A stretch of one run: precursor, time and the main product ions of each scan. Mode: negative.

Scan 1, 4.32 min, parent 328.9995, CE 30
| m/z | rel. int. |
|---|---|
| 299.0199 | 999 |
| 271.0248 | 661 |
| 314.0431 | 99 |
| 227.0349 | 51 |
| 243.0315 | 36 |
| 255.0340 | 24 |
| 199.0391 | 23 |
| 299.1202 | 21 |
| 298.9167 | 13 |

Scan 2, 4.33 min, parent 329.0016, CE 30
| m/z | rel. int. |
|---|---|
| 299.0200 | 999 |
| 271.0247 | 809 |
| 314.0443 | 116 |
| 243.0298 | 60 |
| 285.0392 | 37 |
| 215.0364 | 27 |
| 227.0341 | 26 |
| 299.1094 | 24 |
| 165.0166 | 24 |
| 241.0523 | 22 |
| 171.0451 | 21 |
| 302.1645 | 16 |

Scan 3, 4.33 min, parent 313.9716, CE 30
| m/z | rel. int. |
|---|---|
| 271.0253 | 999 |
| 299.0203 | 269 |
| 199.0404 | 131 |
| 227.0339 | 98 |
| 215.0356 | 67 |
| 171.0448 | 62 |
| 243.0319 | 44 |
| 175.0396 | 37 |
| 242.0213 | 33 |
| 187.0400 | 28 |

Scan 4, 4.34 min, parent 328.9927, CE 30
| m/z | rel. int. |
|---|---|
| 299.0203 | 999 |
| 271.0253 | 692 |
| 314.0443 | 117 |
| 243.0316 | 48 |
| 227.0342 | 40 |
| 285.0408 | 30 |
| 133.0297 | 26 |
| 299.1375 | 16 |
| 299.7563 | 11 |

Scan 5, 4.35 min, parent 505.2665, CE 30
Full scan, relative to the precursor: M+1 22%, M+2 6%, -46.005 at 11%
| m/z | rel. int. |
|---|---|
| 417.2522 | 999 |

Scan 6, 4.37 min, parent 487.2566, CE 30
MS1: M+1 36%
| m/z | rel. int. |
|---|---|
| 161.0238 | 999 |
| 135.0458 | 231 |
| 409.0258 | 163 |
| 132.0252 | 112 |

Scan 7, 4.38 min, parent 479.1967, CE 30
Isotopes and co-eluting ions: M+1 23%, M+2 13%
| m/z | rel. int. |
|---|---|
| 479.1967 | 999 |
| 256.9963 | 237 |
| 177.0407 | 222 |
| 213.0074 | 48 |
| 395.1372 | 38 |
| 409.0259 | 36 |
| 241.0036 | 36 |
| 168.9817 | 32 |
| 195.0004 | 24 |
| 432.9997 | 17 |
| 192.1239 | 12 |

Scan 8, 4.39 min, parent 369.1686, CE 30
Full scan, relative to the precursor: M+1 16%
| m/z | rel. int. |
|---|---|
| 201.1492 | 999 |
| 330.3515 | 20 |

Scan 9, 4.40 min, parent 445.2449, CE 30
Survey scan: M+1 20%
| m/z | rel. int. |
|---|---|
| 161.0232 | 999 |

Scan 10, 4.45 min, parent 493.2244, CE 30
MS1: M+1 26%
| m/z | rel. int. |
|---|---|
| 180.0664 | 999 |
| 161.0248 | 903 |
| 181.0698 | 574 |
| 447.2232 | 293 |
| 101.0243 | 289 |
| 387.2584 | 269 |
| 331.2105 | 260 |
| 161.0453 | 150 |
| 163.0422 | 150 |
| 133.0256 | 147 |
| 302.2148 | 92 |
| 164.0444 | 79 |
| 405.2289 | 52 |

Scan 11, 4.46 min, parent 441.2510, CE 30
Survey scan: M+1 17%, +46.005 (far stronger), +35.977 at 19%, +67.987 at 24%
| m/z | rel. int. |
|---|---|
| 254.0510 | 999 |

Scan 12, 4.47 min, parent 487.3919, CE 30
| m/z | rel. int. |
|---|---|
| 161.0231 | 999 |
| 320.4907 | 187 |

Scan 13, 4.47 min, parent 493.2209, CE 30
| m/z | rel. int. |
|---|---|
| 161.0240 | 999 |
| 180.0668 | 993 |
| 181.0693 | 646 |
| 387.2567 | 307 |
| 331.2096 | 231 |
| 349.2229 | 157 |
| 133.0307 | 148 |
| 447.2230 | 136 |
| 303.2192 | 102 |
| 135.0446 | 87 |
| 177.0412 | 82 |
| 386.2526 | 77 |
| 101.0242 | 75 |

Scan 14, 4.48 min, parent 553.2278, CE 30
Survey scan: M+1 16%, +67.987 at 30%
| m/z | rel. int. |
|---|---|
| 126.9991 | 999 |
| 127.0048 | 761 |
| 467.2227 | 461 |

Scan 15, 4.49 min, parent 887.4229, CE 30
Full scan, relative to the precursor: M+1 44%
| m/z | rel. int. |
|---|---|
| 887.4116 | 999 |
| 441.2477 | 525 |
| 713.3611 | 525 |
| 357.1911 | 341 |
| 423.0359 | 238 |
| 399.2352 | 178 |
| 877.8500 | 115 |

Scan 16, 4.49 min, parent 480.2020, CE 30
| m/z | rel. int. |
|---|---|
| 480.1989 | 999 |
| 256.9980 | 234 |
| 177.0405 | 188 |
| 213.0069 | 129 |
| 178.0431 | 109 |
| 257.9987 | 101 |
| 194.9989 | 59 |

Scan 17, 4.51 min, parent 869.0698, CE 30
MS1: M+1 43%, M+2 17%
| m/z | rel. int. |
|---|---|
| 423.0399 | 999 |
| 343.0827 | 534 |
| 445.0203 | 316 |
| 424.3079 | 39 |
| 783.1848 | 22 |
| 433.4859 | 16 |

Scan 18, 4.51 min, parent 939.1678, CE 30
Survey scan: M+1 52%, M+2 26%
| m/z | rel. int. |
|---|---|
| 423.0402 | 999 |
| 343.0826 | 218 |
| 537.1071 | 39 |
| 493.3044 | 22 |

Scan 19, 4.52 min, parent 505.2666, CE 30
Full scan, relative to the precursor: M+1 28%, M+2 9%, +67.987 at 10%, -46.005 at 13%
| m/z | rel. int. |
|---|---|
| 255.1994 | 999 |

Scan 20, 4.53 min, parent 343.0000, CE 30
| m/z | rel. int. |
|---|---|
| 313.0358 | 999 |
| 269.0456 | 255 |
| 328.0620 | 198 |
| 270.0179 | 184 |
| 285.0382 | 173 |
| 242.0221 | 168 |
| 298.0119 | 112 |

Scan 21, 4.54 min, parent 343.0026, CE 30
| m/z | rel. int. |
|---|---|
| 313.0352 | 999 |
| 270.0167 | 220 |
| 242.0228 | 215 |
| 285.0393 | 126 |
| 254.0201 | 108 |
| 165.0158 | 90 |

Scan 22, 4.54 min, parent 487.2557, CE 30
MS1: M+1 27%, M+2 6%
| m/z | rel. int. |
|---|---|
| 161.0230 | 999 |

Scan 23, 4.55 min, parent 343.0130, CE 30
| m/z | rel. int. |
|---|---|
| 313.0358 | 999 |
| 242.0236 | 253 |
| 270.0157 | 213 |
| 285.0425 | 141 |
| 269.0472 | 115 |
| 313.6661 | 96 |
| 328.0590 | 82 |

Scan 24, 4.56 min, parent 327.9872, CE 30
| m/z | rel. int. |
|---|---|
| 242.0233 | 999 |
| 313.0342 | 588 |
| 270.0163 | 425 |
| 207.1030 | 223 |

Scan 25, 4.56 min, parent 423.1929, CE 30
| m/z | rel. int. |
|---|---|
| 328.0593 | 999 |
| 313.0357 | 778 |
| 343.0827 | 263 |
| 285.0407 | 50 |
| 328.1868 | 20 |
| 269.0456 | 16 |
| 312.9644 | 14 |
| 270.0178 | 14 |
| 257.0459 | 13 |
| 313.1637 | 11 |
| 242.0228 | 10 |

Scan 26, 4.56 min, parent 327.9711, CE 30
| m/z | rel. int. |
|---|---|
| 242.0216 | 999 |
| 270.0181 | 806 |
| 254.0178 | 270 |

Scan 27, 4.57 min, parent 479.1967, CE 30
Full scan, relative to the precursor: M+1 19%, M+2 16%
| m/z | rel. int. |
|---|---|
| 479.1971 | 999 |
| 256.9987 | 192 |
| 177.0401 | 183 |
| 240.9997 | 55 |
| 225.0064 | 45 |
| 374.0982 | 22 |

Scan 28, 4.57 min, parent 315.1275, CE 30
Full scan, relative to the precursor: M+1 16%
| m/z | rel. int. |
|---|---|
| 315.1279 | 999 |
| 151.0065 | 144 |
| 115.7758 | 38 |

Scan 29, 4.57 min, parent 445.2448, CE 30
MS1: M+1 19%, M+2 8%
| m/z | rel. int. |
|---|---|
| 159.3645 | 999 |
| 303.1284 | 763 |

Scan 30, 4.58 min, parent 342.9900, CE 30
| m/z | rel. int. |
|---|---|
| 313.0354 | 999 |
| 285.0402 | 159 |
| 270.0157 | 150 |
| 242.0236 | 148 |
| 257.0440 | 112 |
| 226.0286 | 87 |

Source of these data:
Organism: Ipomoea batatas
Mass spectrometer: Shimadzu LCMS-9030
Preparation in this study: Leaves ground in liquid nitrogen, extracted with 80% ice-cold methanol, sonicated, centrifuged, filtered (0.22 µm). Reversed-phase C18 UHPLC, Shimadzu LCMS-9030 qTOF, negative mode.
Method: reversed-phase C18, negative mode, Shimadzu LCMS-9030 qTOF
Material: leaves
Strain: Bellevue
Extract: 80% methanol
Sample: chromatography: Reversed phase; Shim pack Velox C18 (100 x 2.1 mm, 2.7 um)
Title: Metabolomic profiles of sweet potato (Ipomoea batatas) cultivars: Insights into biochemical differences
